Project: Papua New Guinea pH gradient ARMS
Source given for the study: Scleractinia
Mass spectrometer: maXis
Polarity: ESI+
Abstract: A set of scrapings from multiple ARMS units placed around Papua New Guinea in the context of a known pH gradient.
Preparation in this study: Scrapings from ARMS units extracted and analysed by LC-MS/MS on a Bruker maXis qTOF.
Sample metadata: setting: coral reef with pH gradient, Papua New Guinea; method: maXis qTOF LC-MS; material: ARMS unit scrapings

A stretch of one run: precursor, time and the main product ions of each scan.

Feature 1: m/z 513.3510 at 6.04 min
moz <- c(513.3552, 511.3388, 495.3445, 430.2994, 429.2961, 427.2776, 374.2311, 373.2336, 372.2741, 371.2534, 355.2213, 346.2415, 345.2387, 226.9508)
intensity <- c(1.000, 0.129, 0.040, 0.053, 0.185, 0.049, 0.035, 0.073, 0.031, 0.039, 0.044, 0.070, 0.337, 0.034)

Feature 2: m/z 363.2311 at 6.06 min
moz <- c(363.2297, 213.0915, 203.1084, 201.0873, 189.0881, 187.0743, 177.0907, 175.0764, 163.0752, 149.0604, 147.1142, 145.1015, 119.0843, 105.0705)
intensity <- c(0.282, 0.289, 0.498, 0.559, 0.330, 0.311, 0.590, 0.298, 1.000, 0.330, 0.314, 0.295, 0.289, 0.406)

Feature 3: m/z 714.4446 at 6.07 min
moz <- c(712.8974, 690.4571, 689.4549, 688.4527, 591.3997, 536.8344, 475.1034, 461.1994, 433.9445, 353.2028, 296.9143, 268.1871, 251.1631, 245.2249)
intensity <- c(0.210, 0.185, 0.812, 1.000, 0.173, 0.170, 0.165, 0.151, 0.145, 0.170, 0.142, 0.188, 0.159, 0.375)

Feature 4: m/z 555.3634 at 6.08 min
moz <- c(555.3665, 497.3514, 495.3445, 472.3070, 471.3090, 453.2921, 415.2504, 388.2536, 387.2531, 239.0866, 211.0379, 205.0130, 168.0801, 108.0810)
intensity <- c(1.000, 0.113, 0.073, 0.144, 0.270, 0.056, 0.097, 0.072, 0.172, 0.059, 0.061, 0.056, 0.064, 0.052)

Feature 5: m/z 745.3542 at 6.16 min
moz <- c(745.3587, 723.0456, 500.4123, 483.4033, 435.2931, 409.0252, 401.2166, 304.9926, 288.0719, 285.1910, 203.1809, 200.9530, 195.0972, 95.0532)
intensity <- c(1.000, 0.100, 0.194, 0.183, 0.100, 0.109, 0.097, 0.104, 0.111, 0.121, 0.107, 0.120, 0.097, 0.095)

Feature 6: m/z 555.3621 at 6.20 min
moz <- c(555.3657, 553.3708, 496.3513, 495.3494, 489.6898, 471.3113, 435.2766, 393.2347, 387.2533, 355.1844, 327.2319, 289.1550, 184.0737, 104.1098)
intensity <- c(1.000, 0.149, 0.132, 0.277, 0.120, 0.252, 0.122, 0.122, 0.396, 0.119, 0.178, 0.143, 0.512, 0.130)

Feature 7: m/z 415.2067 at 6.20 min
moz <- c(415.2111, 406.2072, 355.1964, 309.0594, 281.1289, 220.9323, 196.9362, 194.9332, 177.1262, 157.0490, 155.1047, 151.1301, 147.1178, 115.0784)
intensity <- c(1.000, 0.232, 0.260, 0.168, 0.165, 0.209, 0.187, 0.159, 0.194, 0.209, 0.162, 0.168, 0.159, 0.184)

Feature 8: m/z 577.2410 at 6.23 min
moz <- c(577.2363, 511.2818, 502.3123, 469.3858, 367.1468, 306.9898, 305.9920, 304.9915, 209.0853, 203.0658, 176.9909, 142.9362, 118.0693, 104.1055)
intensity <- c(0.188, 0.035, 0.038, 0.037, 0.034, 0.107, 0.160, 1.000, 0.038, 0.034, 0.034, 0.056, 0.034, 0.034)

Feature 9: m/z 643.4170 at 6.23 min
moz <- c(643.4167, 578.2333, 577.2410, 577.0648, 568.0834, 557.4090, 492.0880, 434.2636, 403.1760, 361.0404, 314.8343, 289.2179, 171.1124, 104.1086)
intensity <- c(1.000, 0.132, 0.329, 0.140, 0.110, 0.112, 0.116, 0.128, 0.112, 0.112, 0.120, 0.112, 0.120, 0.110)

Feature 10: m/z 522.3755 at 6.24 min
moz <- c(522.3745, 457.3436, 433.2896, 426.4688, 418.3129, 403.2839, 395.4885, 376.9624, 261.1709, 236.1424, 232.2129, 184.0716, 173.0757, 124.9949)
intensity <- c(0.457, 0.161, 0.200, 0.156, 0.152, 0.152, 0.169, 0.154, 0.191, 0.418, 0.154, 1.000, 0.149, 0.149)

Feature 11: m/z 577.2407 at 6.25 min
moz <- c(577.2475, 575.3108, 547.1470, 445.2936, 357.1630, 345.1694, 313.2329, 311.6848, 306.9856, 304.9912, 281.0980, 216.9476, 173.1331, 142.9370)
intensity <- c(0.201, 0.077, 0.092, 0.079, 0.090, 0.085, 0.090, 0.085, 0.148, 1.000, 0.096, 0.083, 0.094, 0.155)

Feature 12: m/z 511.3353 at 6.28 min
moz <- c(511.3355, 509.3314, 496.8886, 495.3520, 493.3239, 491.2705, 481.3345, 429.2970, 345.2344, 327.2194, 265.1964, 231.1431, 184.0679, 109.0678)
intensity <- c(1.000, 0.264, 0.234, 0.234, 0.332, 0.257, 0.260, 0.245, 0.796, 0.230, 0.291, 0.230, 0.823, 0.230)

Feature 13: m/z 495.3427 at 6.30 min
moz <- c(495.3423, 493.3429, 413.3038, 411.2862, 357.2428, 355.2191, 329.2425, 327.2299, 319.2985, 318.1402, 263.1397, 262.1436, 240.1561, 104.1077)
intensity <- c(0.654, 0.397, 0.506, 0.565, 0.279, 1.000, 0.789, 0.384, 0.283, 0.257, 0.418, 0.962, 0.473, 0.722)

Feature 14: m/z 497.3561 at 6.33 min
moz <- c(497.3564, 495.3415, 449.1484, 413.2980, 412.2690, 357.2357, 356.2132, 345.2295, 329.2429, 262.1388, 240.1536, 236.1478, 184.0796, 127.0751)
intensity <- c(1.000, 0.739, 0.202, 0.245, 0.191, 0.253, 0.277, 0.237, 0.707, 0.965, 0.250, 0.780, 0.188, 0.495)

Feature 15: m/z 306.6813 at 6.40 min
moz <- c(305.1557, 302.1873, 247.1502, 238.1518, 229.2109, 214.1659, 205.0385, 203.1319, 196.1071, 190.9601, 189.1006, 159.1154, 145.0182, 142.0585)
intensity <- c(1.000, 0.141, 0.253, 0.141, 0.154, 0.139, 0.145, 0.167, 0.150, 0.141, 0.167, 0.141, 0.148, 0.154)

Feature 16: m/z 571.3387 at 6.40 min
moz <- c(571.3315, 569.3410, 568.3239, 552.3441, 551.3418, 431.2945, 402.0892, 396.9874, 294.0743, 262.9263, 184.0708, 183.0331, 147.1150, 136.0350)
intensity <- c(1.000, 0.417, 0.217, 0.278, 0.262, 0.178, 0.178, 0.172, 0.243, 0.197, 0.395, 0.178, 0.175, 0.201)

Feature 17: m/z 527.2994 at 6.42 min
moz <- c(524.3939, 271.1746, 257.1519, 255.1362, 243.1344, 241.1176, 203.1045, 201.0905, 189.0892, 163.0740, 151.1120, 149.0939, 137.0581, 135.1153)
intensity <- c(0.228, 0.237, 0.258, 0.362, 0.239, 0.241, 0.364, 0.199, 0.259, 0.211, 0.319, 0.248, 1.000, 0.267)

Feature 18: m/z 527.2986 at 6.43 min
moz <- c(407.2605, 389.2440, 309.1836, 257.1545, 255.1383, 243.1346, 242.1297, 175.0758, 163.0726, 149.0972, 147.1147, 137.0602, 133.1019, 109.1022)
intensity <- c(0.458, 0.339, 0.342, 0.348, 0.620, 0.464, 0.364, 0.344, 0.344, 0.378, 0.304, 1.000, 0.307, 0.307)

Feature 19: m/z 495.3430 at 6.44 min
moz <- c(495.3459, 493.2934, 461.2946, 415.3174, 352.2049, 347.2553, 330.2459, 329.2449, 328.2269, 327.2267, 261.1356, 239.1053, 209.1136, 192.1063)
intensity <- c(1.000, 0.185, 0.097, 0.102, 0.095, 0.202, 0.100, 0.650, 0.116, 0.370, 0.093, 0.100, 0.153, 0.106)

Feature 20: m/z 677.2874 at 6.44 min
moz <- c(673.4671, 664.3463, 610.3017, 609.2968, 597.3386, 550.2878, 549.2875, 531.2971, 518.1722, 336.9264, 322.8872, 158.9626, 138.0645, 104.1066)
intensity <- c(0.185, 0.149, 0.182, 0.310, 0.146, 0.410, 1.000, 0.179, 0.138, 0.154, 0.164, 0.159, 0.154, 0.190)

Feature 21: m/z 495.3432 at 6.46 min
moz <- c(495.3445, 493.2946, 477.3353, 413.3021, 411.2930, 365.1927, 347.2578, 329.2417, 328.2380, 327.2239, 256.9136, 209.1170, 191.1028, 123.1128)
intensity <- c(1.000, 0.565, 0.171, 0.129, 0.127, 0.151, 0.131, 0.353, 0.173, 0.393, 0.131, 0.167, 0.278, 0.133)

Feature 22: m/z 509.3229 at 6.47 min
moz <- c(509.3251, 507.3166, 492.3038, 425.2588, 367.3065, 337.1597, 327.2903, 310.8738, 288.9300, 271.1215, 184.0713, 177.0940, 133.1031, 104.1077)
intensity <- c(0.586, 0.172, 0.124, 0.126, 0.145, 0.126, 0.134, 0.139, 0.137, 0.134, 1.000, 0.116, 0.118, 0.412)

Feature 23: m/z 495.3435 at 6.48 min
moz <- c(495.3434, 493.2896, 477.3328, 411.2889, 355.2252, 347.2541, 329.2410, 328.2323, 327.2258, 234.1300, 209.1174, 191.1044, 184.0726, 104.1077)
intensity <- c(1.000, 0.521, 0.224, 0.118, 0.133, 0.710, 0.617, 0.223, 0.707, 0.118, 0.177, 0.118, 0.290, 0.297)

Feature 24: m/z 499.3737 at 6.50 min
moz <- c(499.3745, 497.3576, 496.3465, 413.3037, 348.2588, 347.2584, 331.2597, 330.2498, 329.2417, 328.2250, 327.2298, 313.2518, 209.1131, 104.1081)
intensity <- c(1.000, 0.695, 0.110, 0.095, 0.090, 0.426, 0.083, 0.135, 0.201, 0.127, 0.086, 0.191, 0.207, 0.093)

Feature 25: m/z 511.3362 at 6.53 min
moz <- c(511.3375, 509.3201, 363.2477, 361.1835, 345.2431, 326.9293, 314.2125, 293.0784, 236.9278, 194.1260, 155.0299, 109.1032, 107.9691, 104.1080)
intensity <- c(1.000, 0.177, 0.075, 0.074, 0.072, 0.080, 0.085, 0.093, 0.075, 0.109, 0.077, 0.074, 0.074, 0.081)

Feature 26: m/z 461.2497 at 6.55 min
moz <- c(461.2487, 431.2266, 430.2279, 429.2225, 401.2321, 370.2036, 369.2003, 353.2700, 326.0524, 301.2025, 259.1965, 241.1954, 173.1333, 173.0862)
intensity <- c(0.318, 0.152, 0.369, 1.000, 0.548, 0.172, 0.410, 0.130, 0.134, 0.134, 0.138, 0.219, 0.158, 0.138)

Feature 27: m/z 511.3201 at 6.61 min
moz <- c(509.3378, 508.3969, 491.3113, 383.0455, 365.7182, 345.2365, 343.1946, 293.0551, 275.1609, 238.9452, 127.0345, 120.0780, 105.1100, 104.1082)
intensity <- c(0.988, 0.744, 0.793, 0.781, 0.744, 1.000, 0.951, 0.781, 0.866, 0.805, 0.866, 0.781, 0.744, 0.756)

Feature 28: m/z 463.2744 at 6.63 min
moz <- c(463.2787, 446.2983, 403.2158, 401.2241, 400.2242, 398.2478, 365.2729, 329.1430, 298.0193, 295.1130, 262.9169, 212.0163, 108.0913, 107.0840)
intensity <- c(1.000, 0.117, 0.112, 0.112, 0.133, 0.101, 0.101, 0.101, 0.112, 0.106, 0.140, 0.110, 0.128, 0.117)

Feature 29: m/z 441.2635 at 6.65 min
moz <- c(441.2669, 402.2140, 381.0815, 375.1913, 372.2250, 371.1667, 355.1882, 341.2069, 313.2159, 313.1195, 220.9343, 215.0717, 197.1234, 153.0568)
intensity <- c(1.000, 0.263, 0.172, 0.202, 0.172, 0.607, 0.161, 0.191, 0.169, 0.169, 0.167, 0.161, 0.169, 0.177)

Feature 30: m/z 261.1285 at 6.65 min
moz <- c(261.1306, 213.0785, 209.1114, 195.0138, 176.0604, 163.0716, 157.1039, 153.0174, 149.0091, 145.0156, 133.0965, 123.0844, 107.9240, 105.0734)
intensity <- c(1.000, 0.075, 0.104, 0.075, 0.093, 0.104, 0.071, 0.089, 0.079, 0.108, 0.184, 0.088, 0.071, 0.104)

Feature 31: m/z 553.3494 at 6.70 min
moz <- c(553.3488, 495.3576, 494.3307, 488.2235, 439.2627, 385.1046, 377.1669, 368.1577, 314.1705, 310.1690, 275.1541, 165.0927, 161.1327, 145.0993)
intensity <- c(1.000, 0.121, 0.114, 0.121, 0.112, 0.110, 0.105, 0.141, 0.109, 0.125, 0.117, 0.109, 0.128, 0.109)

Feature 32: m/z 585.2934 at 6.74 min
moz <- c(500.3751, 354.2104, 316.1399, 315.9661, 315.1339, 314.1130, 313.1149, 311.0976, 291.0763, 198.0356, 190.1204, 142.9286, 129.0729, 123.0404)
intensity <- c(0.126, 0.128, 0.174, 0.117, 1.000, 0.147, 0.336, 0.134, 0.121, 0.117, 0.126, 0.109, 0.119, 0.132)

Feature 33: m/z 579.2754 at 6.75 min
moz <- c(577.3824, 577.2499, 328.1281, 327.1219, 318.1170, 315.1347, 310.1161, 309.1143, 304.9908, 293.1405, 284.1103, 158.9655, 142.9383, 133.0393)
intensity <- c(0.157, 0.387, 0.206, 0.224, 0.123, 0.276, 0.413, 1.000, 0.315, 0.131, 0.129, 0.127, 0.141, 0.117)

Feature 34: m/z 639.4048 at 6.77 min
moz <- c(639.4087, 637.3929, 636.5293, 571.3480, 403.1129, 349.1160, 312.2096, 291.2290, 283.1550, 251.1801, 221.1545, 221.0598, 147.1155, 123.0823)
intensity <- c(1.000, 0.117, 0.110, 0.097, 0.104, 0.094, 0.119, 0.115, 0.110, 0.104, 0.119, 0.112, 0.097, 0.101)

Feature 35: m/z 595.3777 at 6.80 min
moz <- c(595.3831, 593.4176, 547.3033, 479.3821, 392.8879, 307.1871, 301.1373, 252.8917, 241.1193, 235.1216, 186.0589, 171.1440, 134.9998, 109.1036)
intensity <- c(1.000, 0.213, 0.170, 0.173, 0.154, 0.144, 0.176, 0.165, 0.154, 0.149, 0.189, 0.157, 0.146, 0.194)

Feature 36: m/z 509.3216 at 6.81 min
moz <- c(509.3256, 507.3201, 465.3212, 450.7919, 447.2900, 422.8764, 353.1768, 321.2443, 312.1670, 261.0360, 257.1406, 184.0715, 153.0297, 104.1048)
intensity <- c(1.000, 0.344, 0.060, 0.062, 0.090, 0.075, 0.055, 0.057, 0.059, 0.059, 0.056, 0.091, 0.060, 0.058)

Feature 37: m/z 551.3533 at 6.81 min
moz <- c(551.3538, 549.3896, 549.3260, 548.3945, 509.1738, 493.3297, 379.2769, 363.2753, 348.3016, 311.9420, 307.1275, 278.9108, 187.1026, 184.0716)
intensity <- c(1.000, 0.098, 0.165, 0.067, 0.073, 0.080, 0.059, 0.067, 0.067, 0.069, 0.062, 0.066, 0.061, 0.164)

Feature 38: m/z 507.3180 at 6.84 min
moz <- c(505.3661, 491.3651, 491.3298, 460.2688, 347.2813, 305.1569, 301.2514, 291.1406, 289.2421, 283.9491, 241.0792, 232.0466, 220.9443, 153.9495)
intensity <- c(0.690, 0.782, 1.000, 0.736, 0.655, 0.701, 0.771, 0.655, 0.747, 0.713, 0.713, 0.759, 0.644, 0.667)

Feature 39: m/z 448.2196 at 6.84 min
moz <- c(448.2237, 432.3146, 409.4589, 377.1794, 377.1446, 364.2739, 345.1261, 291.2357, 287.1980, 248.9385, 248.0287, 163.0791, 152.1055, 135.0831)
intensity <- c(1.000, 0.196, 0.199, 0.183, 0.186, 0.173, 0.177, 0.164, 0.177, 0.199, 0.180, 0.173, 0.196, 0.173)

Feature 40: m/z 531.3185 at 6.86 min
moz <- c(531.3223, 529.3641, 498.3677, 497.3512, 496.3441, 495.3442, 471.2985, 411.2814, 377.0138, 329.2561, 328.2356, 327.2310, 256.9052, 178.1770)
intensity <- c(0.177, 0.176, 0.096, 0.107, 0.297, 1.000, 0.104, 0.132, 0.101, 0.095, 0.138, 0.450, 0.107, 0.093)

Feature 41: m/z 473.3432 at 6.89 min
moz <- c(473.3472, 471.2649, 457.3325, 391.9870, 249.1777, 231.1717, 201.1116, 200.9545, 192.1401, 173.1287, 171.0037, 164.1460, 143.9944, 113.1018)
intensity <- c(1.000, 0.103, 0.117, 0.100, 0.112, 0.114, 0.116, 0.169, 0.096, 0.100, 0.123, 0.119, 0.119, 0.101)

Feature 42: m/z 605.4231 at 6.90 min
moz <- c(605.4230, 529.3720, 523.3223, 449.2508, 447.3040, 384.1682, 357.2125, 356.2615, 349.2604, 321.1407, 275.1279, 235.1305, 226.9451, 184.0715)
intensity <- c(1.000, 0.089, 0.064, 0.068, 0.073, 0.076, 0.063, 0.063, 0.084, 0.062, 0.066, 0.074, 0.095, 0.066)

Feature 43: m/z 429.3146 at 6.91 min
moz <- c(429.3171, 373.1660, 312.2965, 311.2927, 301.2187, 283.2047, 279.1501, 241.1190, 226.9630, 175.1161, 163.1055, 159.1383, 149.1353, 111.0473)
intensity <- c(1.000, 0.137, 0.234, 0.817, 0.216, 0.139, 0.181, 0.137, 0.159, 0.170, 0.139, 0.135, 0.132, 0.150)

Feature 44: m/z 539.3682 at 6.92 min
moz <- c(539.3716, 481.3499, 480.3592, 479.4133, 479.3514, 442.4851, 372.2523, 371.2560, 330.2446, 329.2459, 326.2252, 311.2300, 233.1155, 187.1462)
intensity <- c(1.000, 0.147, 0.170, 0.138, 0.352, 0.170, 0.148, 0.301, 0.188, 0.778, 0.150, 0.352, 0.170, 0.123)

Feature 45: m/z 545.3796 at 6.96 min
moz <- c(545.3806, 543.8310, 543.4207, 543.3833, 543.3142, 496.8363, 487.3489, 456.2588, 445.3234, 442.9872, 319.1997, 204.9561, 177.1100, 119.0878)
intensity <- c(1.000, 0.179, 0.163, 0.157, 0.221, 0.154, 0.170, 0.176, 0.154, 0.196, 0.256, 0.154, 0.173, 0.192)

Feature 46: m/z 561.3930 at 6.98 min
moz <- c(561.3955, 525.3539, 525.3481, 507.3010, 502.2930, 499.3268, 451.4920, 411.0856, 395.4715, 388.2345, 297.2343, 193.0531, 132.0763, 131.0422)
intensity <- c(1.000, 0.256, 0.163, 0.158, 0.231, 0.172, 0.166, 0.144, 0.166, 0.183, 0.183, 0.175, 0.155, 0.161)

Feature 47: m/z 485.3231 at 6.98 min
moz <- c(485.3253, 483.3477, 467.3234, 431.2732, 335.2214, 283.2440, 271.1983, 269.1853, 221.0794, 214.1801, 203.0291, 173.1250, 152.1490, 137.0930)
intensity <- c(1.000, 0.178, 0.178, 0.197, 0.186, 0.167, 0.186, 0.426, 0.186, 0.178, 0.752, 0.170, 0.172, 0.186)

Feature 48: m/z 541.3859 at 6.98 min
moz <- c(541.3853, 481.3596, 479.3501, 396.4854, 390.2716, 389.2631, 372.2542, 314.2578, 313.2465, 301.1429, 269.1323, 251.1246, 226.9421, 191.1020)
intensity <- c(1.000, 0.125, 0.118, 0.051, 0.137, 0.487, 0.052, 0.050, 0.081, 0.055, 0.055, 0.461, 0.057, 0.113)

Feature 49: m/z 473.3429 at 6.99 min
moz <- c(473.3442, 471.1994, 411.1754, 385.1599, 343.1553, 321.1631, 303.1562, 301.1551, 301.1354, 284.1331, 255.1390, 247.1653, 219.0642, 173.0596)
intensity <- c(1.000, 0.090, 0.080, 0.153, 0.071, 0.072, 0.064, 0.046, 0.048, 0.052, 0.050, 0.052, 0.049, 0.083)

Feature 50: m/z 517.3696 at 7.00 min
moz <- c(517.3693, 514.3592, 473.2126, 433.2561, 366.8834, 339.1983, 298.2701, 253.1443, 246.9355, 236.1445, 189.1660, 177.0173, 175.0291, 117.0885)
intensity <- c(1.000, 0.086, 0.079, 0.083, 0.092, 0.089, 0.079, 0.097, 0.077, 0.079, 0.095, 0.080, 0.097, 0.085)

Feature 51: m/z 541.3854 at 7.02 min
moz <- c(541.3856, 539.3862, 523.3743, 481.3583, 479.3479, 473.2120, 390.2744, 389.2654, 329.2416, 313.2506, 252.1267, 251.1247, 200.9515, 155.1096)
intensity <- c(0.985, 0.195, 0.193, 0.158, 0.471, 0.178, 0.216, 0.309, 0.272, 0.164, 0.239, 1.000, 0.158, 0.164)

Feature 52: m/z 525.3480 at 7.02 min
moz <- c(525.3547, 516.9047, 460.2599, 408.2151, 407.2701, 389.2433, 319.1539, 293.1917, 241.1192, 229.1270, 218.1957, 175.0767, 124.0711, 97.0700)
intensity <- c(1.000, 0.077, 0.087, 0.084, 0.147, 0.118, 0.078, 0.081, 0.080, 0.077, 0.077, 0.106, 0.081, 0.093)

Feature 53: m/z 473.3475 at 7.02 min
moz <- c(473.3433, 231.1741, 227.1786, 177.1315, 165.1273, 159.1136, 157.1030, 147.1144, 145.1010, 136.1212, 135.1184, 133.1055, 121.0994, 109.1030)
intensity <- c(1.000, 0.147, 0.155, 0.147, 0.168, 0.155, 0.148, 0.185, 0.233, 0.157, 0.262, 0.150, 0.345, 0.224)

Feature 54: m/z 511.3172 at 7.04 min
moz <- c(511.3217, 421.3189, 377.1794, 357.1452, 295.1614, 293.2089, 268.0375, 236.1498, 207.1763, 205.0619, 200.9532, 159.1184, 107.0080, 104.1055)
intensity <- c(1.000, 0.143, 0.169, 0.151, 0.141, 0.154, 0.161, 0.232, 0.167, 0.143, 0.156, 0.156, 0.185, 0.143)

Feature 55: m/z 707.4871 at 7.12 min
moz <- c(707.4962, 705.4286, 435.0571, 409.2095, 401.2650, 399.2185, 385.1800, 377.3265, 341.1375, 302.1815, 251.1416, 250.1900, 242.9289, 226.9483)
intensity <- c(1.000, 0.191, 0.158, 0.167, 0.197, 0.176, 0.176, 0.151, 0.188, 0.170, 0.203, 0.179, 0.191, 0.209)

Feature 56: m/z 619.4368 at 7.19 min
moz <- c(550.2830, 549.2897, 442.2843, 386.8764, 333.2397, 292.1464, 250.2148, 241.0882, 217.1709, 191.1395, 153.1651, 151.0689, 149.1286, 121.0264)
intensity <- c(0.765, 0.730, 0.753, 0.824, 0.706, 0.694, 0.765, 0.765, 1.000, 0.671, 0.882, 0.671, 0.835, 0.671)

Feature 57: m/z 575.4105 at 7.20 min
moz <- c(575.4111, 573.3265, 565.6848, 515.3631, 504.8303, 498.3406, 495.3401, 405.2840, 359.2232, 320.0141, 288.9095, 281.0948, 236.9279, 221.1034)
intensity <- c(1.000, 0.098, 0.129, 0.152, 0.114, 0.098, 0.177, 0.100, 0.094, 0.109, 0.094, 0.094, 0.096, 0.092)

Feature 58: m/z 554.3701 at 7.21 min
moz <- c(554.3724, 551.3423, 551.3251, 483.0435, 476.2614, 372.2393, 371.3145, 350.8795, 335.8744, 256.1294, 200.9592, 133.0840, 117.0937, 115.0717)
intensity <- c(1.000, 0.186, 0.180, 0.165, 0.171, 0.186, 0.165, 0.174, 0.171, 0.168, 0.195, 0.171, 0.171, 0.189)

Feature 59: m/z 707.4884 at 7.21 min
moz <- c(707.4901, 691.5482, 645.8195, 575.4156, 554.8362, 538.5917, 445.6673, 390.8668, 345.1324, 265.0345, 249.1513, 232.9440, 226.9476, 199.9691)
intensity <- c(1.000, 0.133, 0.161, 0.130, 0.146, 0.128, 0.194, 0.128, 0.138, 0.130, 0.125, 0.187, 0.130, 0.125)

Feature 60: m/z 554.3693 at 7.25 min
moz <- c(554.3665, 552.3594, 514.2194, 508.1584, 484.3656, 458.2032, 428.8512, 415.3017, 300.9155, 288.9214, 211.0551, 123.0885, 99.0800, 90.9823)
intensity <- c(1.000, 0.152, 0.154, 0.141, 0.177, 0.139, 0.144, 0.141, 0.136, 0.146, 0.136, 0.144, 0.170, 0.134)

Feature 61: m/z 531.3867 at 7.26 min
moz <- c(531.3849, 496.3543, 495.3412, 474.3265, 412.3018, 358.2094, 329.1752, 328.2227, 327.2904, 315.2119, 262.9199, 180.0994, 123.1195, 122.1014)
intensity <- c(1.000, 0.125, 0.378, 0.091, 0.078, 0.066, 0.071, 0.067, 0.095, 0.067, 0.112, 0.064, 0.075, 0.072)

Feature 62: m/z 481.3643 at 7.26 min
moz <- c(481.3625, 479.4026, 479.3591, 398.3107, 397.3070, 341.2419, 330.2525, 329.2467, 313.2500, 230.1278, 192.1034, 191.1016, 185.1636, 177.1191)
intensity <- c(1.000, 0.097, 0.089, 0.125, 0.356, 0.094, 0.084, 0.338, 0.188, 0.084, 0.077, 0.412, 0.081, 0.085)

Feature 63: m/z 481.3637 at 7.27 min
moz <- c(481.3661, 464.3578, 463.3500, 398.3099, 397.3069, 342.2506, 341.2455, 330.2475, 329.2451, 314.2540, 313.2502, 245.1889, 192.1080, 191.1035)
intensity <- c(1.000, 0.063, 0.077, 0.104, 0.281, 0.037, 0.157, 0.109, 0.380, 0.058, 0.175, 0.043, 0.044, 0.174)

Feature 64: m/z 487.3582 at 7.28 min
moz <- c(487.3603, 485.3890, 426.0209, 420.1711, 367.1964, 330.2236, 317.1161, 315.1345, 308.8842, 282.9100, 209.1572, 192.1091, 121.0986, 105.0692)
intensity <- c(1.000, 0.133, 0.099, 0.103, 0.107, 0.116, 0.092, 0.105, 0.099, 0.101, 0.123, 0.093, 0.103, 0.101)

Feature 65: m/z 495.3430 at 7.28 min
moz <- c(495.3409, 493.2675, 419.2089, 345.2377, 340.2917, 333.2576, 328.1903, 327.2090, 284.8784, 281.2020, 269.2049, 261.9981, 185.0528, 173.0939)
intensity <- c(1.000, 0.106, 0.107, 0.099, 0.111, 0.097, 0.101, 0.102, 0.087, 0.094, 0.111, 0.112, 0.089, 0.101)

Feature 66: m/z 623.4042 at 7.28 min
moz <- c(623.4069, 621.4384, 620.4439, 605.3874, 605.2355, 531.3731, 477.3617, 335.2202, 268.1389, 241.1159, 235.1335, 223.1213, 172.1266, 157.0937)
intensity <- c(1.000, 0.189, 0.476, 0.136, 0.207, 0.103, 0.099, 0.235, 0.099, 0.092, 0.102, 0.094, 0.095, 0.094)

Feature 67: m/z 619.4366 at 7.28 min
moz <- c(619.4374, 617.4079, 605.2294, 559.3890, 555.0997, 541.3257, 495.3414, 481.3733, 398.9000, 361.2711, 333.1631, 262.9202, 158.9613, 115.0762)
intensity <- c(1.000, 0.079, 0.120, 0.123, 0.079, 0.076, 0.128, 0.153, 0.076, 0.083, 0.088, 0.130, 0.074, 0.077)

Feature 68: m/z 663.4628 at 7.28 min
moz <- c(663.4644, 661.4407, 660.4276, 606.4639, 529.8024, 515.3986, 457.2032, 438.3708, 421.1753, 392.2537, 364.0265, 291.1300, 263.1591, 104.1065)
intensity <- c(1.000, 0.178, 0.190, 0.184, 0.193, 0.178, 0.175, 0.166, 0.181, 0.208, 0.172, 0.208, 0.193, 0.218)

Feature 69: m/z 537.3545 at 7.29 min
moz <- c(537.3541, 535.3939, 478.3292, 477.3347, 327.2269, 269.0939, 262.9331, 229.1811, 226.9420, 225.1706, 214.1633, 174.1299, 120.0955, 107.0881)
intensity <- c(1.000, 0.118, 0.265, 0.200, 0.166, 0.131, 0.136, 0.100, 0.115, 0.100, 0.187, 0.102, 0.097, 0.168)

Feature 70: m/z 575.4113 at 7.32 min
moz <- c(575.4149, 573.3846, 535.3333, 535.3010, 496.3473, 495.3427, 438.3885, 305.1153, 259.2132, 251.0469, 227.1794, 179.1451, 177.1272, 131.0839)
intensity <- c(1.000, 0.062, 0.058, 0.086, 0.196, 0.524, 0.057, 0.062, 0.056, 0.056, 0.056, 0.065, 0.066, 0.054)

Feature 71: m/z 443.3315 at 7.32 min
moz <- c(443.3337, 441.2825, 428.8073, 339.1663, 328.0291, 323.2204, 273.1711, 246.1112, 244.0798, 236.1758, 211.1166, 207.2222, 159.1185, 113.1355)
intensity <- c(1.000, 0.112, 0.116, 0.105, 0.120, 0.107, 0.107, 0.120, 0.120, 0.130, 0.110, 0.128, 0.122, 0.120)

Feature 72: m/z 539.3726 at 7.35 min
moz <- c(539.3734, 537.3663, 507.4291, 501.4217, 495.0869, 481.3777, 479.3545, 478.3509, 327.2286, 259.1713, 251.1262, 231.1327, 221.1545, 123.0801)
intensity <- c(1.000, 0.147, 0.133, 0.120, 0.141, 0.242, 0.301, 0.152, 0.255, 0.381, 0.189, 0.122, 0.124, 0.124)

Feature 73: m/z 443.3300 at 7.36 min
moz <- c(398.2687, 396.2259, 378.4059, 331.1110, 326.3444, 248.0257, 232.9267, 231.1744, 220.9267, 219.1731, 181.0547, 173.1233, 163.0792, 135.1248)
intensity <- c(1.000, 0.703, 0.719, 0.672, 0.688, 0.906, 0.719, 0.703, 0.781, 0.703, 0.703, 0.672, 0.703, 0.938)

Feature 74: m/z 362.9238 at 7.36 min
moz <- c(360.3702, 345.2150, 336.2077, 323.1882, 315.2094, 271.0765, 232.9146, 226.9523, 187.1465, 179.1025, 175.1481, 148.0464, 105.0286, 102.0539)
intensity <- c(0.676, 0.703, 0.648, 0.811, 0.648, 0.622, 0.648, 0.689, 0.662, 0.811, 0.662, 1.000, 0.689, 0.770)

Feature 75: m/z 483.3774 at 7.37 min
moz <- c(483.3795, 481.3720, 481.2877, 465.3674, 399.2019, 365.1819, 343.1431, 308.2026, 272.1584, 263.9314, 249.1549, 216.9216, 194.9428, 104.1086)
intensity <- c(1.000, 0.131, 0.061, 0.153, 0.070, 0.068, 0.068, 0.062, 0.060, 0.066, 0.059, 0.059, 0.068, 0.062)

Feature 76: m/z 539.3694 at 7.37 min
moz <- c(539.3714, 537.3484, 537.2634, 480.3507, 479.3455, 477.3354, 328.2340, 259.1711, 224.9109, 200.9520, 182.1594, 155.0650, 131.0449, 109.0660)
intensity <- c(1.000, 0.093, 0.052, 0.062, 0.158, 0.067, 0.048, 0.055, 0.060, 0.170, 0.055, 0.051, 0.049, 0.049)

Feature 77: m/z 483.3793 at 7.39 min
moz <- c(483.3818, 481.3653, 481.2880, 475.0604, 465.3679, 421.3718, 328.8944, 317.1589, 311.2992, 264.2291, 251.1602, 241.1965, 140.9630, 93.0710)
intensity <- c(1.000, 0.041, 0.044, 0.028, 0.029, 0.029, 0.028, 0.028, 0.029, 0.028, 0.027, 0.027, 0.027, 0.033)

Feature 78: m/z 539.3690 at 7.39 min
moz <- c(539.3726, 537.3560, 481.3772, 479.3503, 477.3338, 410.0468, 393.2756, 387.2563, 327.2277, 265.9075, 243.1383, 173.0943, 122.1104, 106.0385)
intensity <- c(1.000, 0.296, 0.165, 0.454, 0.197, 0.141, 0.238, 0.158, 0.296, 0.141, 0.153, 0.155, 0.204, 0.143)

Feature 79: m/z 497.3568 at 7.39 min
moz <- c(497.3583, 495.3444, 481.3653, 479.2599, 385.2297, 355.2614, 355.2228, 346.2410, 345.2375, 327.1894, 295.2434, 271.1745, 226.9467, 158.9651)
intensity <- c(1.000, 0.271, 0.182, 0.070, 0.075, 0.098, 0.235, 0.072, 0.714, 0.107, 0.071, 0.075, 0.107, 0.108)

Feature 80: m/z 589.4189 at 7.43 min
moz <- c(587.2552, 509.3191, 508.3049, 507.3102, 465.3595, 421.2332, 419.2830, 398.8883, 360.0812, 331.1362, 298.9070, 267.0545, 245.0754, 132.9016)
intensity <- c(0.165, 0.153, 0.589, 1.000, 0.177, 0.165, 0.204, 0.141, 0.156, 0.198, 0.168, 0.201, 0.192, 0.135)

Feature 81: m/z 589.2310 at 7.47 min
moz <- c(587.3624, 534.4062, 510.3016, 509.3147, 508.3103, 507.3061, 489.2950, 455.2303, 452.1611, 439.2391, 438.2911, 434.9103, 355.1724, 341.1804)
intensity <- c(0.073, 0.070, 0.090, 0.103, 0.382, 1.000, 0.073, 0.077, 0.065, 0.177, 0.065, 0.077, 0.076, 0.081)

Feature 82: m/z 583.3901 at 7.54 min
moz <- c(583.3934, 580.4229, 563.3555, 439.3680, 410.8535, 404.8688, 349.2646, 310.9308, 277.2053, 267.1599, 265.9628, 193.1286, 186.1214, 185.1127)
intensity <- c(1.000, 0.118, 0.133, 0.129, 0.122, 0.133, 0.129, 0.120, 0.112, 0.137, 0.158, 0.120, 0.118, 0.135)

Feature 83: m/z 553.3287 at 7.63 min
moz <- c(553.3293, 551.2670, 476.2793, 439.1584, 369.2890, 362.9259, 282.9031, 195.1246, 158.9675, 132.9838, 121.1073, 109.1013, 107.0853, 99.0484)
intensity <- c(1.000, 0.139, 0.123, 0.117, 0.131, 0.110, 0.129, 0.112, 0.110, 0.188, 0.106, 0.110, 0.141, 0.161)

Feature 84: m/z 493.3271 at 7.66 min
moz <- c(493.3279, 475.3015, 468.3208, 449.3492, 341.1656, 340.1998, 283.2043, 219.2018, 187.0681, 176.1178, 171.1116, 158.9699, 133.1008, 121.1006)
intensity <- c(1.000, 0.052, 0.034, 0.077, 0.038, 0.068, 0.036, 0.041, 0.081, 0.190, 0.037, 0.039, 0.047, 0.036)

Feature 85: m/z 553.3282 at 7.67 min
moz <- c(553.3296, 511.2591, 440.3313, 439.3119, 437.3420, 339.3268, 330.9146, 284.9756, 245.1094, 237.2226, 216.9361, 177.0862, 151.0712, 128.9505)
intensity <- c(1.000, 0.132, 0.100, 0.091, 0.108, 0.091, 0.103, 0.102, 0.091, 0.095, 0.096, 0.118, 0.100, 0.098)

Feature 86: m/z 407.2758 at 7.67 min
moz <- c(407.2723, 347.1804, 338.2351, 295.1497, 285.1706, 281.1670, 216.0195, 207.1329, 201.1616, 175.1423, 169.0438, 157.1411, 149.0217, 109.0701)
intensity <- c(1.000, 0.144, 0.110, 0.354, 0.121, 0.293, 0.114, 0.097, 0.134, 0.099, 0.116, 0.103, 0.323, 0.103)

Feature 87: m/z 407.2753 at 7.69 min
moz <- c(407.2762, 405.2805, 350.2055, 336.2032, 329.2044, 296.1490, 295.1539, 292.8881, 281.1572, 223.0878, 171.1176, 161.1328, 149.0214, 135.0042)
intensity <- c(1.000, 0.115, 0.117, 0.115, 0.117, 0.119, 0.245, 0.110, 0.110, 0.121, 0.110, 0.106, 0.494, 0.146)

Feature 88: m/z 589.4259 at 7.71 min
moz <- c(589.4263, 533.3077, 437.2672, 401.7345, 385.2297, 368.2304, 349.7661, 342.1997, 317.1691, 316.1775, 293.1845, 291.1095, 245.0751, 158.9550)
intensity <- c(1.000, 0.128, 0.099, 0.109, 0.112, 0.101, 0.119, 0.092, 0.131, 0.094, 0.102, 0.099, 0.116, 0.106)

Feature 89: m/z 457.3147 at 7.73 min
moz <- c(457.3141, 391.2329, 370.2531, 340.2252, 331.2220, 313.2150, 299.1917, 287.0520, 258.1495, 220.9288, 211.1592, 194.1277, 147.1102, 137.1328)
intensity <- c(1.000, 0.133, 0.165, 0.198, 0.177, 0.124, 0.145, 0.145, 0.153, 0.136, 0.162, 0.139, 0.168, 0.133)

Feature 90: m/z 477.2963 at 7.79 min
moz <- c(477.3013, 475.3231, 436.2991, 420.1393, 409.2738, 361.2454, 361.2000, 344.2579, 335.3397, 311.2344, 307.1140, 191.1095, 161.1003, 134.9860)
intensity <- c(1.000, 0.183, 0.086, 0.086, 0.103, 0.085, 0.085, 0.086, 0.081, 0.113, 0.108, 0.095, 0.102, 0.088)

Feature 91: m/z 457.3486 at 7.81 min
moz <- c(457.3506, 455.2184, 403.3361, 389.3150, 353.1880, 289.2519, 248.1382, 220.9382, 186.1348, 170.0443, 163.0739, 159.1208, 137.0562, 112.9999)
intensity <- c(1.000, 0.069, 0.072, 0.088, 0.065, 0.081, 0.072, 0.067, 0.067, 0.092, 0.067, 0.068, 0.091, 0.079)
